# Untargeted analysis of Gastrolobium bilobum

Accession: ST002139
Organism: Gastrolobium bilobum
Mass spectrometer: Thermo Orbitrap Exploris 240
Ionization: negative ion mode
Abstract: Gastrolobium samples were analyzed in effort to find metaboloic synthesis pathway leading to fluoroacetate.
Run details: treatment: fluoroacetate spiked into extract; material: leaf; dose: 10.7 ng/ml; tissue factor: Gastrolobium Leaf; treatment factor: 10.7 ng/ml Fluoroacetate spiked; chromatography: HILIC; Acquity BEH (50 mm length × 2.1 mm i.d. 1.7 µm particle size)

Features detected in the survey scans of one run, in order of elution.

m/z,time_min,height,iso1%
222.9101,1.39,2.4e5,-
268.9199,1.39,1.3e5,-
274.9496,1.39,1.1e5,-
517.1926,1.39,8.4e4,-
378.8695,1.39,7.6e4,-
128.8781,1.39,7.5e4,-
154.9962,1.39,7.5e4,-
184.9926,1.39,6.8e4,-
291.9397,1.39,6.7e4,-
293.9401,1.39,6.2e4,-
264.9210,1.39,5.3e4,-
458.1882,1.39,5.2e4,-
428.8515,1.39,5.1e4,-
222.8726,1.39,5.0e4,-
160.8376,1.39,4.6e4,-
197.8898,1.39,5.3e5,-
212.8811,1.39,4.0e5,-
475.1821,1.39,4.0e5,26
224.9085,1.39,2.6e5,-
266.9192,1.39,1.6e5,-
126.8810,1.39,1.3e5,-
349.8672,1.39,1.3e5,-
153.9000,1.39,1.2e5,-
465.1535,1.39,9.2e4,-
503.1770,1.39,7.9e4,-
227.0549,1.39,7.9e4,-
441.1977,1.39,7.1e4,-
270.9155,1.39,6.8e4,-
176.9048,1.39,6.4e4,-
267.0352,1.39,6.2e4,-
328.0887,1.39,5.6e4,-
174.0125,1.39,4.8e4,-
271.0047,1.39,2.0e5,-
339.1296,1.39,1.2e5,-
68.9958,1.39,1.0e5,-
171.9864,1.39,6.7e4,-
271.9213,1.39,5.9e4,-
267.8479,1.39,5.0e4,-
182.9993,1.39,5.0e4,-
172.8678,1.39,3.1e5,-
210.0408,1.39,2.1e5,-
245.0527,1.39,1.6e5,-
195.0104,1.39,5.8e4,-
281.0404,1.39,5.7e4,-
184.9072,1.39,5.6e4,-
238.0288,1.39,5.1e4,-
220.0323,1.39,5.2e5,-
275.8796,1.39,6.2e4,-
281.9501,1.39,4.9e4,-
163.9288,1.39,4.6e4,-
265.8510,1.40,7.6e4,-
271.0297,1.40,7.4e4,-
225.0242,1.40,6.9e4,-
482.7893,1.40,5.8e4,-
194.9058,1.40,4.6e4,-
248.0799,1.40,2.7e5,26
193.0134,1.40,1.7e5,-
549.2017,1.40,5.5e4,-
138.9069,1.40,5.1e4,-
341.8354,1.40,1.3e5,-
296.9815,1.40,9.4e4,-
364.8726,1.40,5.4e4,-
386.1311,1.40,5.2e4,-
316.7392,1.41,7.3e4,-
225.8973,1.41,4.9e4,-
307.0173,1.41,4.7e4,-
362.1457,1.41,4.6e4,-
340.8366,1.41,1.3e5,-
241.0722,1.41,6.1e4,-
146.0347,1.41,5.6e4,-
330.8071,1.41,5.6e4,-
378.8102,1.41,4.7e4,-
68.9958,1.41,9.7e4,-
325.1843,1.41,4.8e4,-
422.1305,1.41,1.2e5,-
144.9433,1.41,5.4e4,-
238.8583,1.41,4.7e4,-
168.0666,1.42,3.0e5,-
370.0992,1.42,1.3e5,-
285.9086,1.42,1.0e5,-
395.1115,1.42,6.2e4,-
337.8434,1.42,5.5e4,-
405.1404,1.42,5.1e4,-
218.0460,1.42,4.8e4,-
339.8383,1.42,3.5e5,-
529.1540,1.42,1.1e5,-
224.8035,1.42,1.1e5,-
451.1377,1.42,3.4e5,22
429.1765,1.42,1.7e5,24
170.8332,1.42,1.6e5,-
197.9632,1.42,5.5e4,-
350.0728,1.42,1.2e5,-
226.8012,1.42,9.6e4,-
356.1199,1.42,5.0e4,-
211.0823,1.43,2.5e5,-
166.8332,1.43,9.9e4,-
326.9034,1.43,7.6e4,-
404.8463,1.43,4.9e4,-
175.9812,1.43,4.7e4,-
228.0725,1.43,1.8e5,-
474.1287,1.43,6.0e4,-
472.8338,1.43,4.8e4,-
335.8910,1.43,1.1e5,-
136.9098,1.43,9.7e4,-
162.8346,1.43,4.8e4,-
201.0535,1.43,3.6e5,-
180.8996,1.43,3.0e5,-
68.9957,1.43,1.3e5,-
279.0698,1.43,1.3e5,-
203.0506,1.43,1.3e5,-
182.8967,1.43,9.6e4,-
298.1225,1.43,7.5e4,-
331.9326,1.43,5.6e4,-
248.8871,1.43,5.6e4,-
386.8412,1.44,3.0e5,-
258.9159,1.44,2.2e5,-
158.8467,1.44,1.3e5,-
172.8305,1.44,1.0e5,-
408.8231,1.44,7.6e4,-
213.0165,1.44,5.6e4,-
325.8622,1.44,5.6e4,-
415.1038,1.44,4.6e4,-
168.8363,1.44,1.0e5,-
194.9243,1.44,5.5e4,-
486.7662,1.44,5.2e4,-
174.8286,1.44,4.6e4,-
287.0903,1.44,5.3e5,15
165.0768,1.44,2.1e5,-
365.1065,1.44,1.8e5,-
421.1651,1.44,8.9e4,-
326.8300,1.44,7.6e4,-
307.8560,1.44,7.5e4,-
163.8396,1.44,6.5e4,-
146.9659,1.44,2.9e5,-
376.8125,1.44,9.5e4,-
388.8414,1.44,6.3e4,-
334.8634,1.44,5.1e4,-
240.0360,1.44,5.0e4,-
68.9957,1.45,1.1e5,-
451.2184,1.45,1.0e5,-
238.0487,1.45,6.0e4,-
342.1042,1.45,1.8e5,-
468.2087,1.45,1.6e5,-
265.0678,1.45,1.3e5,-
441.1897,1.45,6.2e4,-
368.0833,1.45,6.1e4,-
309.1191,1.45,1.5e5,-
228.9998,1.45,7.4e4,-
69.2408,1.46,2.1e5,-
326.1091,1.46,1.4e5,-
299.0904,1.46,8.0e4,-
265.0829,1.46,5.2e4,-
214.0358,1.46,4.6e4,-
429.1764,1.46,1.1e5,-
470.1249,1.46,5.1e4,-
466.1927,1.46,4.9e4,-
688.1626,1.46,1.1e5,-
187.0976,1.46,7.2e4,-
737.1545,1.46,6.7e4,-
432.1510,1.46,1.5e5,-
478.1567,1.46,1.5e5,-
403.1147,1.46,1.4e5,-
69.3523,1.46,6.7e4,-
691.1488,1.46,6.1e4,-
355.1247,1.47,4.5e5,20
495.1468,1.47,2.9e5,-
171.0663,1.47,2.5e5,-
468.1276,1.47,1.7e5,26
227.0587,1.47,7.2e4,-
345.0958,1.47,5.4e5,18
147.0663,1.47,2.4e5,-
117.0193,1.47,1.9e5,-
423.1119,1.47,2.0e5,-
85.0295,1.47,6.8e4,-
100.9050,1.48,6.9e4,-
93.0206,1.48,1.5e5,-
93.0079,1.48,4.7e5,-
669.1673,1.48,3.2e5,40
273.0254,1.48,8.1e4,-
191.0197,1.48,3.8e5,8
69.2409,1.48,3.1e5,-
175.0612,1.48,2.2e5,-
343.1399,1.48,1.5e5,-
69.3524,1.48,7.7e4,-
216.0878,1.48,7.3e4,-
385.1138,1.48,5.9e4,-
217.0717,1.48,5.8e4,-
168.9810,1.48,5.7e4,-
165.0189,1.48,4.9e4,-
76.2404,1.48,4.8e4,-
355.1036,1.49,2.7e5,-
325.1141,1.49,1.0e5,-
485.2240,1.49,4.9e4,-
203.0920,1.49,4.8e4,-
502.2144,1.49,8.9e4,-
315.0852,1.49,8.8e4,-
122.9755,1.49,6.0e4,-
145.0507,1.49,5.5e4,-
723.0863,1.49,4.9e4,-
142.8967,1.49,4.9e4,-
